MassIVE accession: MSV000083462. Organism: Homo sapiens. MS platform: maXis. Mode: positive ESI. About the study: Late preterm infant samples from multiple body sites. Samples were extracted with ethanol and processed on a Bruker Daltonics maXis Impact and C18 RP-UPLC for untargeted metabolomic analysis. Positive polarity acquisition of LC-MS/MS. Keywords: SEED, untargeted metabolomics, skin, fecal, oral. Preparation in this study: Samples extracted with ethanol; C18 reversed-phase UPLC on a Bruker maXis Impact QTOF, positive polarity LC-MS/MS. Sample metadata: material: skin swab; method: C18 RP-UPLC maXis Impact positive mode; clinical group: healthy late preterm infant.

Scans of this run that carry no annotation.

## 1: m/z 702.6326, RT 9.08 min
|| m/z || intensidad ||
|| 700.9904 || 11 ||
|| 700.4889 || 32 ||
|| 699.9871 || 69 ||
|| 699.4840 || 100 ||
|| 698.9799 || 20 ||
|| 698.4809 || 2 ||
|| 667.6154 || 2 ||
|| 666.6071 || 8 ||
|| 665.6081 || 15 ||
|| 402.3631 || 6 ||
|| 401.3589 || 26 ||
|| 385.3357 || 12 ||
|| 384.3322 || 44 ||
|| 367.3043 || 3 ||
|| 365.1423 || 6 ||
|| 355.3069 || 4 ||

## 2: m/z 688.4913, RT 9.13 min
|| m/z || intensidad ||
|| 686.4785 || 8 ||
|| 685.9662 || 28 ||
|| 685.4643 || 53 ||
|| 684.9639 || 100 ||
|| 684.8834 || 6 ||
|| 684.4600 || 7 ||
|| 661.9644 || 7 ||
|| 621.4246 || 8 ||
|| 564.3853 || 6 ||
|| 563.3810 || 7 ||
|| 505.3418 || 10 ||
|| 447.2969 || 12 ||
|| 445.2822 || 10 ||
|| 389.2643 || 6 ||
|| 387.2406 || 11 ||
|| 331.2089 || 6 ||
|| 313.2073 || 6 ||
|| 186.1283 || 6 ||
|| 175.1363 || 12 ||
|| 117.0930 || 12 ||
|| 115.0759 || 38 ||
|| 97.0673 || 6 ||

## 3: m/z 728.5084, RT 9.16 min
|| m/z || intensidad ||
|| 728.5065 || 100 ||
|| 726.5115 || 3 ||
|| 726.1774 || 6 ||
|| 726.1036 || 1 ||
|| 725.8426 || 8 ||
|| 725.5053 || 6 ||
|| 724.9753 || 2 ||
|| 680.4878 || 1 ||
|| 679.4753 || 1 ||
|| 622.4360 || 1 ||
|| 621.4259 || 1 ||
|| 563.3843 || 2 ||
|| 505.3376 || 2 ||
|| 448.3056 || 1 ||
|| 447.3033 || 1 ||
|| 389.2595 || 1 ||
|| 331.2121 || 1 ||
|| 233.1785 || 1 ||
|| 186.1289 || 1 ||
|| 175.1348 || 1 ||
|| 157.1086 || 1 ||
|| 117.0931 || 2 ||

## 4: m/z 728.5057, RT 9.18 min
|| m/z || intensidad ||
|| 728.5059 || 100 ||
|| 726.8429 || 2 ||
|| 726.5109 || 2 ||
|| 726.1724 || 4 ||
|| 725.8394 || 6 ||
|| 725.5026 || 5 ||
|| 725.3941 || 1 ||
|| 724.9730 || 1 ||
|| 679.4592 || 1 ||
|| 621.4247 || 1 ||
|| 564.3972 || 1 ||
|| 563.3856 || 2 ||
|| 505.3430 || 1 ||
|| 448.3022 || 1 ||
|| 447.2989 || 2 ||
|| 389.2581 || 2 ||
|| 313.2031 || 1 ||
|| 233.1795 || 1 ||
|| 175.1366 || 1 ||
|| 157.1239 || 1 ||
|| 117.0928 || 1 ||
|| 115.0770 || 1 ||

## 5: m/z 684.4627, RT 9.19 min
|| m/z || intensidad ||
|| 684.4623 || 100 ||
|| 681.4446 || 6 ||
|| 680.9417 || 4 ||
|| 661.9603 || 2 ||
|| 661.4572 || 4 ||
|| 647.6426 || 3 ||
|| 646.6445 || 11 ||
|| 645.6364 || 16 ||
|| 621.4282 || 3 ||
|| 506.3496 || 2 ||
|| 503.3380 || 2 ||
|| 382.3896 || 8 ||
|| 381.3913 || 16 ||
|| 367.1447 || 4 ||
|| 366.1434 || 5 ||
|| 365.1434 || 3 ||
|| 364.3622 || 5 ||
|| 338.1138 || 3 ||
|| 337.1060 || 3 ||
|| 295.0089 || 4 ||
|| 115.0764 || 5 ||
|| 87.0458 || 4 ||

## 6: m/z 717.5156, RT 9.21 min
|| m/z || intensidad ||
|| 680.4702 || 18 ||
|| 679.4751 || 42 ||
|| 622.4299 || 20 ||
|| 621.4288 || 44 ||
|| 564.3866 || 20 ||
|| 563.3839 || 51 ||
|| 561.3701 || 16 ||
|| 505.3414 || 65 ||
|| 448.3039 || 18 ||
|| 447.2996 || 100 ||
|| 389.2585 || 78 ||
|| 371.2464 || 27 ||
|| 331.2153 || 38 ||
|| 313.2026 || 27 ||
|| 233.1776 || 29 ||
|| 186.1278 || 23 ||
|| 175.1351 || 59 ||
|| 157.1246 || 22 ||
|| 157.1049 || 29 ||
|| 117.0924 || 65 ||
|| 115.0771 || 36 ||
|| 99.0810 || 18 ||

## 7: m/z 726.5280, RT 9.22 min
|| m/z || intensidad ||
|| 724.9746 || 18 ||
|| 724.6112 || 16 ||
|| 724.4589 || 18 ||
|| 724.4093 || 16 ||
|| 723.6036 || 14 ||
|| 723.4023 || 33 ||
|| 679.4664 || 30 ||
|| 621.4252 || 36 ||
|| 563.3835 || 36 ||
|| 505.3402 || 38 ||
|| 447.3033 || 43 ||
|| 389.2573 || 39 ||
|| 371.2455 || 13 ||
|| 338.1093 || 21 ||
|| 337.1117 || 100 ||
|| 331.2087 || 16 ||
|| 233.1783 || 19 ||
|| 175.1361 || 21 ||
|| 157.1086 || 17 ||
|| 117.0936 || 28 ||
|| 115.0779 || 17 ||
|| 81.0311 || 13 ||

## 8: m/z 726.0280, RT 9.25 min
|| m/z || intensidad ||
|| 724.4832 || 29 ||
|| 724.4000 || 44 ||
|| 723.6078 || 32 ||
|| 723.4064 || 75 ||
|| 679.4623 || 43 ||
|| 621.4299 || 42 ||
|| 564.3854 || 29 ||
|| 563.3788 || 52 ||
|| 506.3396 || 29 ||
|| 505.3410 || 58 ||
|| 447.2942 || 59 ||
|| 445.2792 || 45 ||
|| 389.2571 || 49 ||
|| 387.2393 || 37 ||
|| 338.1146 || 30 ||
|| 337.1086 || 100 ||
|| 313.2076 || 31 ||
|| 233.1805 || 38 ||
|| 186.1242 || 41 ||
|| 175.1358 || 68 ||
|| 117.0925 || 100 ||
|| 115.0766 || 60 ||

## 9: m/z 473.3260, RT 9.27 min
|| m/z || intensidad ||
|| 471.3350 || 3 ||
|| 419.2639 || 2 ||
|| 418.2613 || 6 ||
|| 417.2630 || 20 ||
|| 363.1805 || 6 ||
|| 362.2003 || 22 ||
|| 361.1998 || 100 ||
|| 337.1167 || 4 ||
|| 307.1137 || 4 ||
|| 306.1392 || 7 ||
|| 305.1339 || 36 ||
|| 251.0484 || 6 ||
|| 249.0710 || 15 ||

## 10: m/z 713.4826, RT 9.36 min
|| m/z || intensidad ||
|| 713.4848 || 100 ||
|| 711.4320 || 4 ||
|| 691.0073 || 2 ||
|| 690.4761 || 3 ||
|| 680.4763 || 3 ||
|| 679.4659 || 4 ||
|| 621.4279 || 3 ||
|| 563.3887 || 2 ||
|| 505.3390 || 4 ||
|| 447.3001 || 9 ||
|| 389.2548 || 5 ||
|| 387.2375 || 3 ||
|| 337.1032 || 3 ||
|| 331.2095 || 2 ||
|| 233.1756 || 4 ||
|| 186.1224 || 3 ||
|| 175.1344 || 6 ||
|| 157.1246 || 4 ||
|| 117.0916 || 5 ||
|| 115.0761 || 5 ||
|| 108.0839 || 5 ||
|| 87.0446 || 3 ||

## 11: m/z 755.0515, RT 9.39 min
|| m/z || intensidad ||
|| 753.5100 || 21 ||
|| 737.5106 || 47 ||
|| 679.4681 || 47 ||
|| 621.4271 || 66 ||
|| 563.3831 || 65 ||
|| 505.3424 || 100 ||
|| 448.3049 || 19 ||
|| 447.3003 || 63 ||
|| 429.2839 || 18 ||
|| 390.2550 || 28 ||
|| 389.2553 || 85 ||
|| 331.2164 || 34 ||
|| 313.2102 || 27 ||
|| 233.1794 || 22 ||
|| 215.1505 || 19 ||
|| 186.1286 || 40 ||
|| 175.1347 || 73 ||
|| 157.1252 || 30 ||
|| 157.1041 || 33 ||
|| 117.0933 || 66 ||
|| 99.0837 || 25 ||
|| 87.0446 || 25 ||

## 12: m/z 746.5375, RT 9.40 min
|| m/z || intensidad ||
|| 737.5118 || 47 ||
|| 680.4766 || 21 ||
|| 679.4665 || 50 ||
|| 622.4296 || 22 ||
|| 621.4258 || 57 ||
|| 564.3868 || 21 ||
|| 563.3853 || 70 ||
|| 506.3469 || 30 ||
|| 505.3420 || 80 ||
|| 448.3025 || 23 ||
|| 447.2994 || 96 ||
|| 389.2576 || 94 ||
|| 331.2125 || 32 ||
|| 313.2029 || 31 ||
|| 233.1788 || 33 ||
|| 186.1273 || 28 ||
|| 175.1366 || 55 ||
|| 157.1231 || 30 ||
|| 157.1066 || 30 ||
|| 117.0925 || 100 ||
|| 115.0773 || 37 ||
|| 99.0814 || 21 ||

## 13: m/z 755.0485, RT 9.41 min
|| m/z || intensidad ||
|| 738.5110 || 17 ||
|| 737.5203 || 58 ||
|| 679.4667 || 68 ||
|| 622.4276 || 34 ||
|| 621.4312 || 50 ||
|| 563.3818 || 89 ||
|| 505.3423 || 97 ||
|| 447.2952 || 83 ||
|| 445.2934 || 22 ||
|| 389.2566 || 100 ||
|| 387.2458 || 21 ||
|| 331.2115 || 43 ||
|| 313.2009 || 25 ||
|| 233.1794 || 53 ||
|| 215.1461 || 38 ||
|| 186.1270 || 41 ||
|| 177.1202 || 20 ||
|| 175.1350 || 40 ||
|| 157.1283 || 27 ||
|| 157.1044 || 24 ||
|| 117.0923 || 64 ||
|| 115.0789 || 32 ||

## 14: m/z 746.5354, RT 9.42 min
|| m/z || intensidad ||
|| 737.5125 || 54 ||
|| 679.4688 || 56 ||
|| 622.4318 || 28 ||
|| 621.4251 || 77 ||
|| 564.3853 || 25 ||
|| 563.3854 || 76 ||
|| 505.3413 || 100 ||
|| 503.3265 || 33 ||
|| 447.3003 || 98 ||
|| 445.2850 || 30 ||
|| 389.2569 || 93 ||
|| 387.2411 || 38 ||
|| 331.2141 || 33 ||
|| 313.2015 || 31 ||
|| 233.1786 || 40 ||
|| 186.1273 || 33 ||
|| 175.1355 || 77 ||
|| 157.1247 || 39 ||
|| 157.1060 || 28 ||
|| 117.0926 || 94 ||
|| 115.0763 || 76 ||
|| 99.0808 || 24 ||

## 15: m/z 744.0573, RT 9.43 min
|| m/z || intensidad ||
|| 737.5140 || 34 ||
|| 680.4708 || 18 ||
|| 679.4674 || 53 ||
|| 621.4257 || 52 ||
|| 563.3832 || 67 ||
|| 561.3654 || 26 ||
|| 505.3412 || 72 ||
|| 503.3252 || 27 ||
|| 448.3020 || 22 ||
|| 447.2986 || 100 ||
|| 445.2801 || 36 ||
|| 389.2561 || 77 ||
|| 387.2436 || 26 ||
|| 331.2150 || 29 ||
|| 313.2045 || 31 ||
|| 233.1804 || 22 ||
|| 186.1269 || 30 ||
|| 175.1353 || 53 ||
|| 157.1219 || 25 ||
|| 157.1076 || 23 ||
|| 117.0918 || 67 ||
|| 115.0768 || 50 ||

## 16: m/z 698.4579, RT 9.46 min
|| m/z || intensidad ||
|| 698.4581 || 100 ||
|| 696.5196 || 4 ||
|| 675.4529 || 6 ||
|| 401.3567 || 6 ||
|| 384.3296 || 9 ||
|| 337.1157 || 5 ||
|| 117.0923 || 7 ||
|| 101.0612 || 7 ||

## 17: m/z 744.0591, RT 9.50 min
|| m/z || intensidad ||
|| 742.5023 || 100 ||
|| 737.5070 || 4 ||
|| 679.4694 || 5 ||
|| 677.4550 || 4 ||
|| 621.4270 || 9 ||
|| 619.4088 || 4 ||
|| 563.3909 || 10 ||
|| 561.3694 || 4 ||
|| 505.3426 || 8 ||
|| 503.3277 || 6 ||
|| 447.2981 || 8 ||
|| 445.2794 || 4 ||
|| 389.2528 || 8 ||
|| 387.2412 || 7 ||
|| 331.2134 || 5 ||
|| 329.1971 || 4 ||
|| 313.2050 || 4 ||
|| 175.1358 || 8 ||
|| 157.1254 || 3 ||
|| 117.0922 || 8 ||
|| 115.0755 || 14 ||
|| 99.0818 || 5 ||

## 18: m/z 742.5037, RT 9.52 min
|| m/z || intensidad ||
|| 742.5034 || 100 ||
|| 737.5032 || 3 ||
|| 719.4999 || 3 ||
|| 679.4733 || 6 ||
|| 621.4254 || 6 ||
|| 619.4055 || 2 ||
|| 563.3840 || 6 ||
|| 561.3720 || 4 ||
|| 505.3387 || 6 ||
|| 503.3298 || 5 ||
|| 447.3044 || 5 ||
|| 445.2864 || 5 ||
|| 389.2600 || 6 ||
|| 387.2530 || 2 ||
|| 371.2497 || 2 ||
|| 331.2144 || 2 ||
|| 233.1774 || 2 ||
|| 175.1354 || 4 ||
|| 156.0995 || 2 ||
|| 117.0906 || 4 ||
|| 115.0777 || 4 ||
|| 81.0284 || 2 ||

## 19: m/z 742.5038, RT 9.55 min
|| m/z || intensidad ||
|| 742.5018 || 100 ||
|| 737.4979 || 2 ||
|| 719.9971 || 3 ||
|| 719.5135 || 3 ||
|| 679.4659 || 4 ||
|| 664.0443 || 2 ||
|| 621.4153 || 3 ||
|| 563.3810 || 3 ||
|| 505.3504 || 4 ||
|| 503.3186 || 4 ||
|| 447.2989 || 4 ||
|| 445.2856 || 4 ||
|| 389.2574 || 3 ||
|| 387.2358 || 3 ||
|| 337.1089 || 3 ||
|| 233.1726 || 2 ||
|| 175.1345 || 5 ||
|| 117.0903 || 5 ||
|| 115.0759 || 6 ||
|| 87.0445 || 3 ||

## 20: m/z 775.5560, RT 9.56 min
|| m/z || intensidad ||
|| 737.5118 || 42 ||
|| 680.4739 || 17 ||
|| 679.4661 || 67 ||
|| 622.4284 || 20 ||
|| 621.4249 || 60 ||
|| 564.3863 || 22 ||
|| 563.3850 || 71 ||
|| 506.3386 || 20 ||
|| 505.3416 || 95 ||
|| 448.3031 || 20 ||
|| 447.3000 || 100 ||
|| 389.2587 || 79 ||
|| 331.2140 || 34 ||
|| 313.2023 || 22 ||
|| 233.1794 || 30 ||
|| 186.1266 || 31 ||
|| 175.1353 || 51 ||
|| 157.1236 || 26 ||
|| 157.1052 || 29 ||
|| 117.0927 || 88 ||
|| 115.0766 || 36 ||
|| 99.0811 || 20 ||

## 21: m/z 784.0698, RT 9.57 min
|| m/z || intensidad ||
|| 738.5118 || 21 ||
|| 737.5171 || 57 ||
|| 725.8387 || 32 ||
|| 680.4702 || 30 ||
|| 679.4721 || 50 ||
|| 622.4297 || 23 ||
|| 621.4288 || 100 ||
|| 563.3832 || 80 ||
|| 505.3384 || 93 ||
|| 448.3020 || 32 ||
|| 447.2958 || 100 ||
|| 389.2595 || 86 ||
|| 331.2119 || 36 ||
|| 313.1988 || 27 ||
|| 273.1870 || 23 ||
|| 233.1784 || 28 ||
|| 215.1463 || 32 ||
|| 186.1251 || 63 ||
|| 175.1352 || 44 ||
|| 157.1073 || 49 ||
|| 117.0935 || 67 ||
|| 99.0814 || 33 ||

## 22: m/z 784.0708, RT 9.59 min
|| m/z || intensidad ||
|| 738.5117 || 34 ||
|| 737.5090 || 51 ||
|| 726.1703 || 25 ||
|| 725.5016 || 24 ||
|| 680.4780 || 25 ||
|| 679.4725 || 49 ||
|| 622.4318 || 25 ||
|| 621.4244 || 75 ||
|| 564.3921 || 38 ||
|| 563.3828 || 88 ||
|| 505.3430 || 100 ||
|| 503.3282 || 27 ||
|| 447.2976 || 71 ||
|| 389.2545 || 70 ||
|| 331.2148 || 24 ||
|| 233.1787 || 30 ||
|| 215.1467 || 33 ||
|| 186.1277 || 68 ||
|| 175.1380 || 28 ||
|| 157.1043 || 50 ||
|| 117.0926 || 74 ||
|| 99.0814 || 32 ||

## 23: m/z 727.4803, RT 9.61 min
|| m/z || intensidad ||
|| 727.4797 || 100 ||
|| 725.8382 || 37 ||
|| 725.5015 || 32 ||
|| 704.9763 || 7 ||
|| 704.4716 || 6 ||
|| 649.4253 || 4 ||
|| 621.4202 || 7 ||
|| 564.3787 || 4 ||
|| 563.3834 || 5 ||
|| 505.3392 || 6 ||
|| 467.3165 || 4 ||
|| 447.3025 || 5 ||
|| 380.7444 || 4 ||
|| 337.1079 || 4 ||
|| 233.1770 || 5 ||
|| 186.1284 || 4 ||
|| 175.1340 || 6 ||
|| 137.1064 || 6 ||
|| 117.0927 || 13 ||
|| 108.0848 || 13 ||
|| 87.0470 || 5 ||

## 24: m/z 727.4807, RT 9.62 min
|| m/z || intensidad ||
|| 727.4808 || 100 ||
|| 725.8377 || 44 ||
|| 725.5026 || 44 ||
|| 704.9822 || 8 ||
|| 704.4775 || 5 ||
|| 505.3380 || 4 ||
|| 389.2540 || 9 ||
|| 337.1057 || 5 ||
|| 291.2252 || 4 ||
|| 233.1786 || 6 ||
|| 175.1362 || 8 ||
|| 117.0896 || 7 ||
|| 115.0738 || 8 ||
|| 108.0853 || 11 ||
|| 87.0440 || 4 ||
|| 81.0295 || 4 ||

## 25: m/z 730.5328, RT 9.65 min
|| m/z || intensidad ||
|| 728.9839 || 13 ||
|| 728.4806 || 39 ||
|| 727.9789 || 83 ||
|| 727.4787 || 100 ||
|| 726.8351 || 5 ||
|| 705.4788 || 5 ||
|| 704.4635 || 5 ||
|| 679.4652 || 5 ||
|| 563.3842 || 9 ||
|| 447.2968 || 11 ||
|| 371.2513 || 5 ||
|| 291.2224 || 4 ||
|| 233.1758 || 6 ||
|| 195.1570 || 6 ||
|| 175.1319 || 10 ||
|| 166.1302 || 5 ||
|| 157.1288 || 7 ||
|| 117.0939 || 9 ||
|| 115.0762 || 6 ||
|| 108.0865 || 19 ||
|| 101.0606 || 5 ||
|| 99.0802 || 5 ||

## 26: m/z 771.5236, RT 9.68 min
|| m/z || intensidad ||
|| 771.5219 || 100 ||
|| 738.5184 || 5 ||
|| 737.5029 || 9 ||
|| 680.4774 || 5 ||
|| 679.4697 || 10 ||
|| 621.4177 || 10 ||
|| 563.3789 || 13 ||
|| 505.3376 || 18 ||
|| 503.3228 || 7 ||
|| 447.2984 || 19 ||
|| 445.2876 || 8 ||
|| 389.2565 || 19 ||
|| 387.2357 || 6 ||
|| 313.2040 || 6 ||
|| 311.1862 || 5 ||
|| 233.1790 || 9 ||
|| 186.1255 || 7 ||
|| 175.1347 || 14 ||
|| 157.1211 || 6 ||
|| 117.0904 || 13 ||
|| 115.0762 || 14 ||
|| 87.0439 || 5 ||

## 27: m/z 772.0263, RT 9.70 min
|| m/z || intensidad ||
|| 772.0267 || 100 ||
|| 770.5164 || 6 ||
|| 737.5131 || 7 ||
|| 679.4661 || 14 ||
|| 677.4526 || 7 ||
|| 621.4229 || 13 ||
|| 563.3781 || 16 ||
|| 505.3423 || 13 ||
|| 503.3241 || 7 ||
|| 447.2982 || 17 ||
|| 389.2561 || 12 ||
|| 387.2380 || 6 ||
|| 331.2150 || 6 ||
|| 313.2037 || 7 ||
|| 233.1763 || 8 ||
|| 186.1259 || 5 ||
|| 175.1334 || 15 ||
|| 157.1250 || 9 ||
|| 157.1063 || 6 ||
|| 117.0923 || 23 ||
|| 115.0756 || 13 ||
|| 99.0807 || 5 ||

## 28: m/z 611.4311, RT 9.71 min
|| m/z || intensidad ||
|| 611.4305 || 100 ||
|| 423.3653 || 8 ||
|| 173.1523 || 4 ||

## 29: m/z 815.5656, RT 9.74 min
|| m/z || intensidad ||
|| 815.5687 || 100 ||
|| 795.5457 || 1 ||
|| 737.5016 || 2 ||
|| 727.9631 || 1 ||
|| 680.4709 || 1 ||
|| 679.4628 || 2 ||
|| 621.4211 || 1 ||
|| 564.3904 || 1 ||
|| 563.3855 || 2 ||
|| 505.3377 || 2 ||
|| 448.2992 || 1 ||
|| 447.2941 || 1 ||
|| 389.2540 || 2 ||
|| 337.1119 || 1 ||
|| 313.1975 || 1 ||
|| 215.1454 || 1 ||
|| 186.1255 || 1 ||
|| 175.1346 || 1 ||
|| 157.1066 || 1 ||
|| 117.0923 || 2 ||
|| 99.0825 || 1 ||

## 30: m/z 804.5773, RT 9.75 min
|| m/z || intensidad ||
|| 795.5536 || 34 ||
|| 737.5091 || 46 ||
|| 680.4662 || 20 ||
|| 679.4659 || 59 ||
|| 622.4276 || 21 ||
|| 621.4252 || 65 ||
|| 563.3806 || 73 ||
|| 506.3442 || 30 ||
|| 505.3412 || 100 ||
|| 448.3022 || 34 ||
|| 447.3003 || 81 ||
|| 389.2568 || 75 ||
|| 371.2481 || 23 ||
|| 331.2142 || 34 ||
|| 313.2017 || 21 ||
|| 233.1780 || 45 ||
|| 186.1281 || 31 ||
|| 175.1351 || 56 ||
|| 157.1215 || 35 ||
|| 117.0918 || 73 ||
|| 115.0761 || 28 ||
|| 99.0810 || 24 ||

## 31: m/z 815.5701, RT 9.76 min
|| m/z || intensidad ||
|| 815.5684 || 100 ||
|| 795.5498 || 1 ||
|| 737.5106 || 1 ||
|| 679.4655 || 2 ||
|| 622.4225 || 1 ||
|| 621.4293 || 1 ||
|| 564.3867 || 1 ||
|| 563.3870 || 2 ||
|| 506.3416 || 1 ||
|| 505.3399 || 2 ||
|| 447.3006 || 1 ||
|| 389.2533 || 1 ||
|| 331.2168 || 1 ||
|| 313.2021 || 1 ||
|| 291.2192 || 1 ||
|| 186.1279 || 1 ||
|| 175.1354 || 1 ||
|| 157.1046 || 1 ||
|| 117.0922 || 1 ||

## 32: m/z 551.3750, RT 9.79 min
|| m/z || intensidad ||
|| 551.3746 || 100 ||
|| 447.2949 || 7 ||
|| 423.1935 || 5 ||
|| 249.0694 || 11 ||
|| 232.1179 || 9 ||
|| 209.0332 || 6 ||
|| 204.0923 || 6 ||
|| 203.0934 || 16 ||
|| 175.0687 || 5 ||
|| 174.0749 || 14 ||

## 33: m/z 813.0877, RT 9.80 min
|| m/z || intensidad ||
|| 796.5582 || 32 ||
|| 795.5546 || 83 ||
|| 738.5092 || 32 ||
|| 737.5143 || 76 ||
|| 680.4661 || 31 ||
|| 679.4632 || 56 ||
|| 622.4333 || 38 ||
|| 621.4299 || 74 ||
|| 563.3828 || 65 ||
|| 561.3593 || 30 ||
|| 505.3429 || 98 ||
|| 447.2980 || 100 ||
|| 389.2527 || 52 ||
|| 337.1041 || 34 ||
|| 331.2128 || 35 ||
|| 244.1716 || 44 ||
|| 233.1802 || 33 ||
|| 186.1272 || 53 ||
|| 175.1356 || 45 ||
|| 157.1224 || 50 ||
|| 117.0910 || 68 ||
|| 115.0736 || 29 ||

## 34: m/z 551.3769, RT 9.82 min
|| m/z || intensidad ||
|| 551.3782 || 100 ||
|| 423.1950 || 7 ||
|| 262.1381 || 4 ||
|| 249.0657 || 9 ||
|| 233.1170 || 4 ||
|| 232.1150 || 6 ||
|| 209.0332 || 4 ||
|| 203.0883 || 4 ||
|| 175.0706 || 6 ||
|| 174.0721 || 15 ||
|| 161.0191 || 3 ||
|| 99.0819 || 4 ||

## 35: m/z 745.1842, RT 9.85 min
|| m/z || intensidad ||
|| 745.1864 || 100 ||
|| 664.0500 || 4 ||
|| 525.3537 || 4 ||
|| 496.8330 || 3 ||
|| 496.3400 || 4 ||
|| 475.2954 || 4 ||
|| 467.3150 || 4 ||
|| 438.2946 || 5 ||

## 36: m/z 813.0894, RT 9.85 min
|| m/z || intensidad ||
|| 795.5577 || 54 ||
|| 737.5040 || 43 ||
|| 680.4603 || 22 ||
|| 679.4702 || 60 ||
|| 621.4233 || 61 ||
|| 563.3838 || 38 ||
|| 506.3460 || 42 ||
|| 505.3414 || 100 ||
|| 503.3227 || 26 ||
|| 448.3009 || 29 ||
|| 447.3011 || 36 ||
|| 445.2831 || 24 ||
|| 389.2578 || 74 ||
|| 337.1105 || 78 ||
|| 244.1739 || 23 ||
|| 233.1801 || 47 ||
|| 215.1469 || 32 ||
|| 186.1271 || 61 ||
|| 175.1346 || 65 ||
|| 157.1008 || 23 ||
|| 117.0945 || 45 ||
|| 99.0814 || 27 ||

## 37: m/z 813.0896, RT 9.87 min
|| m/z || intensidad ||
|| 795.5648 || 31 ||
|| 737.5056 || 44 ||
|| 679.4662 || 35 ||
|| 622.4277 || 24 ||
|| 621.4282 || 63 ||
|| 564.3870 || 28 ||
|| 563.3832 || 38 ||
|| 506.3521 || 45 ||
|| 505.3375 || 74 ||
|| 448.2872 || 24 ||
|| 447.2867 || 32 ||
|| 447.2425 || 23 ||
|| 389.2529 || 44 ||
|| 337.1104 || 100 ||
|| 273.1837 || 26 ||
|| 233.1768 || 28 ||
|| 215.1509 || 23 ||
|| 186.1253 || 46 ||
|| 157.1217 || 24 ||
|| 157.0994 || 31 ||
|| 117.0915 || 42 ||

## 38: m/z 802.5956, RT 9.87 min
|| m/z || intensidad ||
|| 801.0435 || 100 ||
|| 800.5421 || 99 ||
|| 795.5552 || 13 ||
|| 745.5193 || 19 ||
|| 745.1846 || 23 ||
|| 744.8500 || 17 ||
|| 737.5076 || 22 ||
|| 679.4681 || 25 ||
|| 677.4516 || 12 ||
|| 621.4243 || 32 ||
|| 564.3849 || 14 ||
|| 563.3839 || 34 ||
|| 505.3399 || 40 ||
|| 447.2967 || 31 ||
|| 389.2536 || 28 ||
|| 331.2115 || 15 ||
|| 233.1777 || 18 ||
|| 186.1248 || 15 ||
|| 175.1341 || 28 ||
|| 157.1226 || 12 ||
|| 117.0925 || 38 ||
|| 115.0772 || 20 ||

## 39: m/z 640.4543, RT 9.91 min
|| m/z || intensidad ||
|| 640.4522 || 100 ||
|| 337.1064 || 9 ||
|| 325.1934 || 5 ||

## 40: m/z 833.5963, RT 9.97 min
|| m/z || intensidad ||
|| 795.5498 || 29 ||
|| 738.5141 || 28 ||
|| 737.5085 || 56 ||
|| 680.4734 || 25 ||
|| 679.4636 || 52 ||
|| 621.4259 || 88 ||
|| 563.3817 || 78 ||
|| 505.3399 || 92 ||
|| 448.3003 || 25 ||
|| 447.2999 || 100 ||
|| 389.2526 || 65 ||
|| 387.2375 || 25 ||
|| 331.2146 || 34 ||
|| 313.2036 || 25 ||
|| 233.1797 || 43 ||
|| 215.1498 || 25 ||
|| 186.1268 || 42 ||
|| 175.1334 || 71 ||
|| 157.1240 || 41 ||
|| 157.1060 || 33 ||
|| 117.0922 || 78 ||
|| 115.0767 || 31 ||

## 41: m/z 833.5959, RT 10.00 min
|| m/z || intensidad ||
|| 830.0654 || 27 ||
|| 795.5472 || 30 ||
|| 738.5092 || 24 ||
|| 737.5070 || 60 ||
|| 680.4719 || 28 ||
|| 679.4639 || 63 ||
|| 622.4242 || 24 ||
|| 621.4194 || 64 ||
|| 619.4159 || 25 ||
|| 563.3821 || 71 ||
|| 505.3368 || 91 ||
|| 448.3011 || 26 ||
|| 447.2959 || 100 ||
|| 389.2563 || 67 ||
|| 331.2133 || 32 ||
|| 233.1768 || 36 ||
|| 186.1244 || 54 ||
|| 175.1345 || 53 ||
|| 157.1221 || 43 ||
|| 157.1059 || 40 ||
|| 117.0917 || 57 ||
|| 115.0753 || 29 ||

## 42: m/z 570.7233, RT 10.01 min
|| m/z || intensidad ||
|| 570.7220 || 100 ||
|| 563.3781 || 1 ||
|| 505.3391 || 1 ||
|| 481.2425 || 1 ||
|| 447.2949 || 2 ||
|| 365.1490 || 1 ||
|| 305.0904 || 2 ||
|| 261.1384 || 1 ||
|| 249.0652 || 3 ||
|| 248.0556 || 1 ||
|| 247.0477 || 3 ||
|| 233.1155 || 2 ||
|| 232.1175 || 2 ||
|| 209.0349 || 2 ||
|| 207.0184 || 1 ||
|| 204.0937 || 2 ||
|| 203.0954 || 4 ||
|| 174.0734 || 3 ||
|| 155.0826 || 1 ||

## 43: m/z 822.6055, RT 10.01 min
|| m/z || intensidad ||
|| 425.3159 || 13 ||
|| 367.2733 || 17 ||
|| 349.2623 || 9 ||
|| 309.2316 || 10 ||
|| 291.2177 || 20 ||
|| 273.2095 || 8 ||
|| 233.1780 || 50 ||
|| 204.1560 || 13 ||
|| 176.1367 || 15 ||
|| 175.1353 || 95 ||
|| 173.1204 || 7 ||
|| 166.1291 || 17 ||
|| 157.1237 || 55 ||
|| 137.1079 || 47 ||
|| 118.0948 || 11 ||
|| 117.0909 || 100 ||
|| 116.0802 || 8 ||
|| 115.0760 || 57 ||
|| 108.0861 || 82 ||
|| 99.0812 || 31 ||
|| 87.0454 || 23 ||
|| 79.0649 || 7 ||

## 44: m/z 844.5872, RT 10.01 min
|| m/z || intensidad ||
|| 844.5878 || 100 ||
|| 795.5501 || 1 ||
|| 737.5090 || 2 ||
|| 680.4689 || 1 ||
|| 679.4587 || 2 ||
|| 677.4510 || 1 ||
|| 622.4186 || 1 ||
|| 621.4223 || 2 ||
|| 564.3961 || 1 ||
|| 563.3768 || 2 ||
|| 505.3357 || 2 ||
|| 448.2982 || 1 ||
|| 447.2994 || 2 ||
|| 389.2630 || 1 ||
|| 337.1124 || 1 ||
|| 273.1911 || 1 ||
|| 233.1801 || 1 ||
|| 215.1476 || 1 ||
|| 186.1228 || 1 ||
|| 175.1344 || 1 ||
|| 157.1196 || 1 ||
|| 117.0919 || 1 ||

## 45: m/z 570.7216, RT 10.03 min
|| m/z || intensidad ||
|| 570.7231 || 100 ||
|| 563.3848 || 2 ||
|| 481.2322 || 2 ||
|| 447.2961 || 2 ||
|| 365.1517 || 2 ||
|| 307.1091 || 2 ||
|| 251.0572 || 2 ||
|| 249.0654 || 2 ||
|| 233.1169 || 2 ||
|| 232.1172 || 4 ||
|| 209.0336 || 3 ||
|| 204.0907 || 2 ||
|| 203.0953 || 3 ||
|| 175.0734 || 4 ||
|| 174.0765 || 6 ||

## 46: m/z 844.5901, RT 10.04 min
|| m/z || intensidad ||
|| 844.5869 || 100 ||
|| 842.5726 || 1 ||
|| 796.5471 || 1 ||
|| 795.5631 || 1 ||
|| 738.5145 || 1 ||
|| 737.5024 || 2 ||
|| 680.4777 || 1 ||
|| 679.4640 || 3 ||
|| 622.4275 || 1 ||
|| 621.4205 || 3 ||
|| 564.3901 || 1 ||
|| 563.3791 || 2 ||
|| 505.3348 || 2 ||
|| 448.3038 || 1 ||
|| 447.2981 || 2 ||
|| 389.2589 || 2 ||
|| 337.1126 || 1 ||
|| 215.1452 || 1 ||
|| 186.1292 || 2 ||
|| 175.1343 || 1 ||
|| 157.1074 || 1 ||
|| 117.0928 || 2 ||

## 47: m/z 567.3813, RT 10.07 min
|| m/z || intensidad ||
|| 565.3459 || 45 ||
|| 447.2907 || 46 ||
|| 409.7673 || 31 ||
|| 400.2646 || 39 ||
|| 389.2555 || 53 ||
|| 327.3407 || 38 ||
|| 312.3187 || 29 ||
|| 310.3121 || 83 ||
|| 299.3053 || 29 ||
|| 282.2834 || 100 ||
|| 249.0677 || 33 ||
|| 233.1803 || 31 ||
|| 232.1177 || 56 ||
|| 203.0951 || 90 ||
|| 174.0793 || 40 ||

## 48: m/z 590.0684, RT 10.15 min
|| m/z || intensidad ||
|| 590.0698 || 100 ||
|| 505.3356 || 2 ||
|| 389.2615 || 2 ||
|| 313.2003 || 2 ||
|| 251.0629 || 1 ||
|| 249.0665 || 3 ||
|| 233.1073 || 2 ||
|| 232.1199 || 1 ||
|| 203.0941 || 2 ||
|| 174.0714 || 1 ||
|| 157.1122 || 1 ||

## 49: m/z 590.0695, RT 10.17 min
|| m/z || intensidad ||
|| 590.0688 || 100 ||
|| 481.2325 || 1 ||
|| 447.2961 || 2 ||
|| 387.2252 || 1 ||
|| 365.1505 || 2 ||
|| 313.2031 || 1 ||
|| 307.1082 || 1 ||
|| 249.0692 || 1 ||
|| 233.1154 || 1 ||
|| 232.1153 || 3 ||
|| 203.0974 || 1 ||
|| 175.1304 || 1 ||
|| 174.0758 || 2 ||
|| 155.0807 || 1 ||
|| 117.0927 || 2 ||

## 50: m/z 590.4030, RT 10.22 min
|| m/z || intensidad ||
|| 590.4044 || 100 ||
|| 563.3860 || 2 ||
|| 539.2767 || 1 ||
|| 505.3450 || 2 ||
|| 447.3024 || 1 ||
|| 438.2930 || 1 ||
|| 409.2691 || 1 ||
|| 389.2559 || 1 ||
|| 365.1245 || 1 ||
|| 313.2106 || 1 ||
|| 262.1337 || 1 ||
|| 261.1299 || 1 ||
|| 249.0661 || 2 ||
|| 247.0500 || 1 ||
|| 233.1084 || 1 ||
|| 232.1155 || 2 ||
|| 209.0302 || 1 ||
|| 203.0906 || 1 ||
|| 175.1359 || 1 ||
|| 175.0690 || 1 ||
|| 174.0738 || 1 ||
|| 155.0798 || 1 ||

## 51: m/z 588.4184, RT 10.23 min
|| m/z || intensidad ||
|| 563.3796 || 51 ||
|| 558.0244 || 100 ||
|| 539.2712 || 27 ||
|| 505.3343 || 54 ||
|| 481.2263 || 23 ||
|| 447.2966 || 51 ||
|| 389.2570 || 27 ||
|| 307.1065 || 39 ||
|| 290.1585 || 29 ||
|| 262.1304 || 26 ||
|| 261.1433 || 32 ||
|| 251.0590 || 32 ||
|| 233.1150 || 28 ||
|| 232.1189 || 100 ||
|| 204.0940 || 27 ||
|| 203.0953 || 60 ||
|| 175.1366 || 34 ||
|| 175.0721 || 41 ||
|| 174.0722 || 72 ||
|| 155.0806 || 55 ||
|| 117.0925 || 33 ||
|| 115.0743 || 38 ||

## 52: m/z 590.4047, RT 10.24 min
|| m/z || intensidad ||
|| 590.4044 || 100 ||
|| 564.3834 || 1 ||
|| 563.3908 || 2 ||
|| 554.3788 || 1 ||
|| 505.3387 || 1 ||
|| 503.3316 || 1 ||
|| 467.8102 || 1 ||
|| 448.2991 || 1 ||
|| 447.2946 || 2 ||
|| 409.2722 || 1 ||
|| 389.2606 || 2 ||
|| 309.1080 || 1 ||
|| 249.0675 || 1 ||
|| 247.0498 || 1 ||
|| 232.1163 || 1 ||
|| 204.0943 || 2 ||
|| 203.0977 || 2 ||
|| 175.0737 || 1 ||
|| 174.0742 || 2 ||
|| 155.0773 || 1 ||
|| 117.0900 || 1 ||
|| 115.0755 || 1 ||

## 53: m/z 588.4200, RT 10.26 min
|| m/z || intensidad ||
|| 586.0379 || 44 ||
|| 558.0228 || 83 ||
|| 505.3417 || 34 ||
|| 503.3188 || 31 ||
|| 447.2946 || 50 ||
|| 438.2884 || 28 ||
|| 409.2707 || 26 ||
|| 389.2522 || 48 ||
|| 313.1985 || 29 ||
|| 261.1402 || 36 ||
|| 249.0609 || 39 ||
|| 233.1130 || 30 ||
|| 232.1181 || 57 ||
|| 205.0953 || 31 ||
|| 204.0962 || 60 ||
|| 203.0962 || 100 ||
|| 175.0730 || 29 ||
|| 174.0739 || 58 ||
|| 155.0809 || 35 ||
|| 117.0904 || 30 ||
|| 99.0796 || 31 ||
|| 87.0467 || 28 ||

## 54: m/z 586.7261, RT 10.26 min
|| m/z || intensidad ||
|| 558.0159 || 44 ||
|| 525.8521 || 47 ||
|| 505.3336 || 52 ||
|| 467.3137 || 61 ||
|| 447.2987 || 100 ||
|| 409.7791 || 49 ||
|| 409.2722 || 56 ||
|| 389.2541 || 89 ||
|| 380.7502 || 42 ||
|| 371.2439 || 47 ||
|| 331.2166 || 42 ||
|| 313.2023 || 50 ||
|| 262.1346 || 39 ||
|| 261.1382 || 45 ||
|| 249.0661 || 35 ||
|| 232.1168 || 69 ||
|| 204.0933 || 32 ||
|| 203.0953 || 92 ||
|| 175.0716 || 50 ||
|| 174.0726 || 76 ||
|| 155.0811 || 37 ||
|| 117.0919 || 50 ||

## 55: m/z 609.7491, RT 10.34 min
|| m/z || intensidad ||
|| 609.7516 || 100 ||
|| 505.3325 || 4 ||
|| 447.2938 || 2 ||
|| 389.2338 || 2 ||
|| 261.1099 || 1 ||
|| 232.1212 || 1 ||
|| 115.0753 || 2 ||

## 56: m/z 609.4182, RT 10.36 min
|| m/z || intensidad ||
|| 609.4165 || 100 ||
|| 506.3475 || 1 ||
|| 505.3387 || 1 ||
|| 496.3340 || 1 ||
|| 448.2965 || 1 ||
|| 447.2931 || 1 ||
|| 438.2900 || 2 ||
|| 389.2547 || 1 ||
|| 380.7506 || 1 ||
|| 380.2510 || 1 ||
|| 261.1339 || 2 ||
|| 249.0600 || 1 ||
|| 247.0487 || 1 ||
|| 233.1135 || 1 ||
|| 232.1170 || 3 ||
|| 204.0912 || 2 ||
|| 203.0974 || 2 ||
|| 175.1357 || 1 ||
|| 175.0726 || 2 ||
|| 174.0754 || 2 ||
|| 155.0794 || 2 ||
|| 117.0899 || 1 ||

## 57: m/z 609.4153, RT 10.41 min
|| m/z || intensidad ||
|| 609.4160 || 100 ||
|| 563.3807 || 2 ||
|| 525.3507 || 1 ||
|| 506.3399 || 1 ||
|| 505.3401 || 2 ||
|| 467.3119 || 1 ||
|| 447.2992 || 2 ||
|| 438.2803 || 1 ||
|| 409.2720 || 1 ||
|| 389.2566 || 1 ||
|| 380.2473 || 2 ||
|| 371.2440 || 1 ||
|| 365.1476 || 1 ||
|| 313.2018 || 1 ||
|| 290.1579 || 1 ||
|| 249.0658 || 1 ||
|| 203.0961 || 2 ||
|| 175.1371 || 1 ||
|| 175.0745 || 1 ||
|| 174.0740 || 2 ||
|| 155.0800 || 1 ||
|| 117.0932 || 1 ||

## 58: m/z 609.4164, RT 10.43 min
|| m/z || intensidad ||
|| 609.4160 || 100 ||
|| 563.3848 || 2 ||
|| 539.2781 || 1 ||
|| 505.3380 || 2 ||
|| 496.3390 || 1 ||
|| 467.8145 || 1 ||
|| 467.3230 || 1 ||
|| 448.3038 || 1 ||
|| 447.2966 || 2 ||
|| 438.2876 || 1 ||
|| 409.2735 || 1 ||
|| 389.2551 || 1 ||
|| 307.1107 || 1 ||
|| 261.1369 || 1 ||
|| 249.0644 || 1 ||
|| 233.1146 || 1 ||
|| 232.1130 || 2 ||
|| 204.0935 || 1 ||
|| 203.0965 || 2 ||
|| 186.1266 || 1 ||
|| 174.0739 || 2 ||
|| 117.0914 || 1 ||

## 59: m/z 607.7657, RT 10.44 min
|| m/z || intensidad ||
|| 563.3828 || 79 ||
|| 554.3733 || 33 ||
|| 539.2736 || 32 ||
|| 525.3534 || 33 ||
|| 506.3376 || 37 ||
|| 505.3353 || 92 ||
|| 496.3338 || 58 ||
|| 447.3012 || 98 ||
|| 438.2906 || 46 ||
|| 409.2686 || 49 ||
|| 389.2596 || 91 ||
|| 371.2456 || 33 ||
|| 313.2070 || 40 ||
|| 262.1349 || 48 ||
|| 249.0655 || 45 ||
|| 233.1137 || 32 ||
|| 232.1159 || 72 ||
|| 203.0952 || 73 ||
|| 175.0709 || 47 ||
|| 174.0725 || 100 ||
|| 155.0808 || 48 ||
|| 117.0929 || 40 ||

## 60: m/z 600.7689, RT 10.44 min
|| m/z || intensidad ||
|| 563.3829 || 41 ||
|| 525.3552 || 34 ||
|| 505.3378 || 52 ||
|| 496.3335 || 50 ||
|| 467.8167 || 31 ||
|| 467.3127 || 76 ||
|| 447.2962 || 86 ||
|| 438.7929 || 33 ||
|| 438.2946 || 72 ||
|| 409.7725 || 59 ||
|| 409.2713 || 78 ||
|| 389.2556 || 100 ||
|| 380.7514 || 32 ||
|| 380.2507 || 90 ||
|| 371.2460 || 33 ||
|| 351.2274 || 41 ||
|| 331.2120 || 29 ||
|| 313.2022 || 38 ||
|| 233.1788 || 27 ||
|| 186.1276 || 34 ||
|| 175.1333 || 39 ||
|| 117.0917 || 66 ||
